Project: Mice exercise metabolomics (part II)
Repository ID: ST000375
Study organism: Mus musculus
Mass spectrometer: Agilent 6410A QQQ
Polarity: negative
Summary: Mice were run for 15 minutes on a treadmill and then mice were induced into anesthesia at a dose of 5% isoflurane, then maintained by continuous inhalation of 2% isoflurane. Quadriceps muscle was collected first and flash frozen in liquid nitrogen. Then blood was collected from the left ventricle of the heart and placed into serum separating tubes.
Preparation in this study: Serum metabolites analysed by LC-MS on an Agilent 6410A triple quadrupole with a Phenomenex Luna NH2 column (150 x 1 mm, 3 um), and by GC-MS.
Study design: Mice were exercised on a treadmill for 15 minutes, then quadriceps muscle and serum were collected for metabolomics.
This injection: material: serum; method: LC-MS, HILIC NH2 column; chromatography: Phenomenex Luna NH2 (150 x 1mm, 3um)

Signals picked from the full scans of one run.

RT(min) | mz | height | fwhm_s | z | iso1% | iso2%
24.19 | 261.061 | 1.0e3 | 14 | - | - | -
24.19 | 500.842 | 7.6e2 | 42 | - | - | -
24.19 | 253.022 | 7.5e2 | 32 | - | - | -
24.21 | 352.857 | 1.1e3 | 7 | - | - | -
24.21 | 325.017 | 7.4e2 | 9 | - | - | -
24.21 | 535.810 | 7.4e2 | 25 | - | - | -
24.21 | 997.013 | 7.1e2 | 27 | - | - | -
24.24 | 325.024 | 8.7e2 | 12 | - | - | -
24.26 | 518.852 | 1.3e3 | 82 | - | - | -
24.29 | 293.897 | 1.1e3 | 31 | - | - | -
24.29 | 209.072 | 8.3e2 | 15 | - | - | -
24.31 | 209.939 | 1.7e3 | 57 | - | - | -
24.31 | 313.912 | 1.5e3 | 34 | - | - | -
24.31 | 194.912 | 1.0e3 | 22 | - | - | -
24.31 | 473.848 | 9.7e2 | 52 | - | - | -
24.33 | 441.880 | 7.1e2 | 10 | - | - | -
24.34 | 162.842 | 1.3e3 | 22 | - | - | -
24.34 | 176.052 | 1.2e3 | 6 | - | - | -
24.34 | 414.878 | 1.2e3 | 41 | - | - | -
24.34 | 276.932 | 1.1e3 | 13 | - | - | -
24.34 | 380.909 | 1.1e3 | 8 | - | - | -
24.34 | 552.820 | 7.2e2 | 35 | - | - | -
24.36 | 214.917 | 1.8e3 | 14 | 1 | 22 | -
24.36 | 412.829 | 7.6e2 | 39 | - | - | -
24.38 | 370.876 | 1.1e3 | 13 | - | - | -
24.38 | 115.078 | 9.1e2 | 6 | - | - | -
24.38 | 191.024 | 8.9e2 | 12 | - | - | -
24.39 | 440.876 | 1.8e3 | 42 | - | - | -
24.41 | 197.813 | 2.0e3 | 34 | - | - | -
24.43 | 261.061 | 9.8e2 | 9 | - | - | -
24.43 | 208.078 | 9.4e2 | 13 | - | - | -
24.44 | 299.824 | 1.2e3 | 59 | - | - | -
24.44 | 365.895 | 8.0e2 | 10 | - | - | -
24.46 | 194.940 | 7.9e2 | 10 | - | - | -
24.48 | 198.959 | 1.4e3 | 51 | - | - | -
24.48 | 193.060 | 8.9e2 | 20 | - | - | -
24.48 | 221.845 | 7.6e2 | 19 | - | - | -
24.49 | 257.825 | 1.1e3 | 20 | - | - | -
24.49 | 174.065 | 6.8e2 | 19 | - | - | -
24.49 | 517.862 | 6.7e2 | 6 | - | - | -
24.49 | 499.846 | 6.6e2 | 18 | - | - | -
24.51 | 162.843 | 1.2e3 | 19 | - | - | -
24.53 | 197.811 | 1.5e3 | 9 | - | - | -
24.53 | 380.908 | 1.1e3 | 40 | - | - | -
24.53 | 476.843 | 7.4e2 | 14 | - | - | -
24.54 | 195.815 | 1.3e3 | 47 | - | - | -
24.54 | 116.966 | 9.2e2 | 44 | - | - | -
24.54 | 177.045 | 7.0e2 | 9 | - | - | -
24.54 | 552.821 | 6.6e2 | 42 | - | - | -
24.56 | 249.042 | 1.5e3 | 55 | - | - | -
24.56 | 318.890 | 1.0e3 | 41 | - | - | -
24.58 | 313.912 | 1.6e3 | 40 | - | - | -
24.58 | 370.871 | 1.2e3 | 40 | - | - | -
24.58 | 193.059 | 8.7e2 | 10 | - | - | -
24.58 | 290.906 | 8.2e2 | 15 | - | - | -
24.58 | 285.054 | 6.7e2 | 9 | - | - | -
24.59 | 283.266 | 1.6e3 | 8 | - | - | -
24.59 | 274.884 | 1.2e3 | 9 | - | - | -
24.59 | 487.289 | 1.0e3 | 16 | - | - | -
24.59 | 500.836 | 7.9e2 | 7 | - | - | -
24.59 | 211.935 | 7.6e2 | 13 | - | - | -
24.61 | 115.081 | 1.0e3 | 19 | - | - | -
24.61 | 152.943 | 6.9e2 | 16 | - | - | -
24.63 | 212.935 | 7.5e2 | 17 | - | - | -
24.64 | 578.819 | 1.0e3 | 80 | - | - | -
24.64 | 372.976 | 7.2e2 | 13 | - | - | -
24.66 | 272.887 | 1.7e3 | 30 | - | - | -
24.66 | 352.862 | 1.0e3 | 46 | - | - | -
24.66 | 290.912 | 8.4e2 | 10 | - | - | -
24.68 | 155.952 | 1.7e3 | 67 | - | - | -
24.68 | 534.812 | 1.4e3 | 93 | - | - | -
24.68 | 289.915 | 1.0e3 | 30 | - | - | -
24.68 | 331.923 | 9.8e2 | 16 | - | - | -
24.68 | 199.810 | 9.3e2 | 24 | - | - | -
24.69 | 260.924 | 1.5e3 | 26 | - | - | -
24.69 | 143.110 | 8.6e2 | 31 | - | - | -
24.69 | 325.023 | 7.2e2 | 18 | - | - | -
24.69 | 390.881 | 6.9e2 | 40 | - | - | -
24.71 | 257.823 | 1.0e3 | 32 | - | - | -
24.71 | 294.894 | 9.0e2 | 55 | - | - | -
24.73 | 116.969 | 1.1e3 | 13 | - | - | -
24.73 | 442.873 | 1.0e3 | 8 | - | - | -
24.73 | 398.870 | 9.4e2 | 7 | - | - | -
24.74 | 157.129 | 1.5e3 | 31 | - | - | -
24.74 | 329.927 | 1.2e3 | 57 | - | - | -
24.74 | 366.894 | 1.2e3 | 14 | - | - | -
24.74 | 456.835 | 1.1e3 | 46 | - | - | -
24.76 | 194.911 | 1.2e3 | 11 | - | - | -
24.76 | 517.855 | 7.2e2 | 31 | - | - | -
24.78 | 191.023 | 8.2e2 | 26 | - | - | -
24.78 | 325.026 | 6.9e2 | 8 | - | - | -
24.79 | 261.063 | 1.1e3 | 11 | - | - | -
24.79 | 329.924 | 1.0e3 | 5 | - | - | -
24.79 | 487.283 | 8.9e2 | 70 | - | - | -
24.79 | 194.943 | 7.4e2 | 15 | - | - | -
24.79 | 476.839 | 6.7e2 | 12 | - | - | -
24.81 | 287.915 | 2.0e3 | 17 | - | - | -
24.81 | 274.885 | 1.4e3 | 9 | - | - | -
24.81 | 196.906 | 1.3e3 | 8 | - | - | -
24.81 | 171.142 | 6.9e2 | 42 | - | - | -
24.83 | 248.976 | 1.4e3 | 67 | - | - | -
24.83 | 59.016 | 8.5e2 | 9 | - | - | -
24.84 | 197.809 | 1.7e3 | 14 | - | - | -
24.84 | 503.277 | 7.3e2 | 15 | - | - | -
24.86 | 440.876 | 2.0e3 | 30 | - | - | -
24.86 | 230.921 | 9.4e2 | 52 | - | - | -
24.86 | 412.830 | 6.8e2 | 24 | - | - | -
24.88 | 500.842 | 8.0e2 | 47 | - | - | -
24.89 | 214.920 | 1.7e3 | 24 | - | - | -
24.89 | 366.889 | 1.4e3 | 21 | - | - | -
24.89 | 289.912 | 1.1e3 | 16 | - | - | -
24.91 | 293.893 | 7.3e2 | 8 | - | - | -
24.93 | 176.048 | 1.6e3 | 16 | - | - | -
24.93 | 155.950 | 1.3e3 | 16 | - | - | -
24.93 | 143.109 | 7.4e2 | 7 | - | - | -
24.94 | 194.942 | 8.1e2 | 15 | - | - | -
24.94 | 285.104 | 7.2e2 | 6 | - | - | -
24.94 | 476.845 | 6.6e2 | 17 | - | - | -
24.96 | 338.901 | 1.8e3 | 25 | - | - | -
24.96 | 395.872 | 1.3e3 | 79 | - | - | -
24.96 | 274.886 | 1.1e3 | 8 | - | - | -
24.96 | 255.826 | 1.1e3 | 20 | - | - | -
24.96 | 194.908 | 9.7e2 | 7 | - | - | -
24.96 | 519.852 | 7.1e2 | 52 | - | - | -
24.98 | 209.937 | 2.0e3 | 11 | - | - | -
24.98 | 370.871 | 1.1e3 | 7 | - | - | -
24.98 | 162.842 | 1.0e3 | 8 | - | - | -
24.98 | 143.113 | 7.5e2 | 6 | - | - | -
24.98 | 477.267 | 7.2e2 | 13 | - | - | -
24.99 | 311.914 | 1.9e3 | 18 | - | - | -
24.99 | 249.043 | 1.5e3 | 10 | - | - | -
24.99 | 297.827 | 1.4e3 | 53 | - | - | -
24.99 | 414.879 | 1.3e3 | 80 | - | - | -
25.01 | 259.925 | 2.1e3 | 71 | - | - | -
25.01 | 260.924 | 1.5e3 | 6 | - | - | -
25.01 | 299.827 | 1.2e3 | 11 | - | - | -
25.01 | 456.835 | 1.2e3 | 14 | 1 | 31 | -
25.01 | 290.908 | 1.1e3 | 28 | - | - | -
25.01 | 193.060 | 7.4e2 | 18 | - | - | -
25.03 | 195.815 | 1.7e3 | 17 | - | - | -
25.03 | 332.920 | 1.6e3 | 6 | - | - | -
25.03 | 156.949 | 1.4e3 | 53 | - | - | -
25.03 | 219.850 | 1.0e3 | 98 | - | - | -
25.03 | 116.966 | 9.8e2 | 24 | - | - | -
25.03 | 329.927 | 9.4e2 | 16 | - | - | -
25.04 | 325.027 | 7.5e2 | 12 | - | - | -
25.06 | 176.053 | 1.7e3 | 8 | - | - | -
25.08 | 414.885 | 1.2e3 | 8 | - | - | -
25.09 | 299.824 | 8.6e2 | 7 | - | - | -
25.11 | 440.873 | 1.6e3 | 4 | - | - | -
25.11 | 476.844 | 7.9e2 | 81 | - | - | -
25.14 | 276.940 | 1.5e3 | 15 | - | - | -
25.14 | 370.871 | 1.1e3 | 71 | - | - | -
25.14 | 255.830 | 1.1e3 | 9 | - | - | -
25.14 | 289.916 | 1.1e3 | 15 | - | - | -
25.14 | 475.846 | 1.1e3 | 19 | - | - | -
25.14 | 285.106 | 8.8e2 | 8 | - | - | -
25.14 | 294.897 | 7.1e2 | 42 | - | - | -
25.16 | 274.886 | 1.3e3 | 18 | - | - | -
25.16 | 352.863 | 9.6e2 | 18 | - | - | -
25.18 | 196.912 | 1.3e3 | 14 | - | - | -
25.18 | 116.969 | 7.9e2 | 20 | - | - | -
25.19 | 259.928 | 2.0e3 | 7 | - | - | -
25.19 | 249.046 | 1.6e3 | 19 | - | - | -
25.19 | 397.871 | 1.5e3 | 28 | - | - | -
25.19 | 283.273 | 1.1e3 | 16 | - | - | -
25.19 | 398.867 | 1.0e3 | 78 | - | - | -
25.19 | 578.821 | 8.4e2 | 9 | - | - | -
25.19 | 193.061 | 8.3e2 | 7 | - | - | -
25.21 | 293.895 | 8.7e2 | 46 | - | - | -
25.23 | 255.825 | 1.1e3 | 18 | - | - | -
25.23 | 221.845 | 7.0e2 | 20 | - | - | -
25.24 | 272.887 | 1.7e3 | 19 | - | - | -
25.24 | 199.808 | 9.3e2 | 19 | - | - | -
25.24 | 230.924 | 8.6e2 | 7 | - | - | -
25.24 | 318.894 | 7.3e2 | 12 | - | - | -
25.26 | 260.923 | 1.2e3 | 18 | - | - | -
25.26 | 299.823 | 9.4e2 | 10 | - | - | -
25.26 | 171.144 | 7.1e2 | 16 | - | - | -
25.26 | 517.855 | 6.8e2 | 19 | - | - | -
25.28 | 487.286 | 9.4e2 | 49 | - | - | -
25.28 | 186.977 | 8.7e2 | 11 | - | - | -
25.29 | 311.916 | 1.6e3 | 23 | - | - | -
25.29 | 160.849 | 1.4e3 | 34 | - | - | -
25.29 | 293.899 | 1.1e3 | 6 | - | - | -
25.29 | 115.083 | 8.6e2 | 15 | - | - | -
25.29 | 268.910 | 7.7e2 | 16 | - | - | -
25.29 | 316.905 | 7.5e2 | 10 | - | - | -
25.29 | 412.828 | 7.4e2 | 13 | - | - | -
25.31 | 261.058 | 1.2e3 | 10 | - | - | -
25.31 | 318.889 | 8.2e2 | 16 | - | - | -
25.31 | 294.892 | 6.9e2 | 12 | - | - | -
25.33 | 157.129 | 1.3e3 | 19 | - | - | -
25.33 | 370.877 | 1.0e3 | 15 | - | - | -
25.33 | 212.943 | 6.6e2 | 8 | - | - | -
25.34 | 311.912 | 1.6e3 | 17 | - | - | -
25.34 | 325.021 | 8.4e2 | 37 | - | - | -
25.38 | 211.941 | 7.8e2 | 19 | - | - | -
25.38 | 152.946 | 7.1e2 | 32 | - | - | -
25.39 | 256.242 | 7.1e2 | 47 | - | - | -
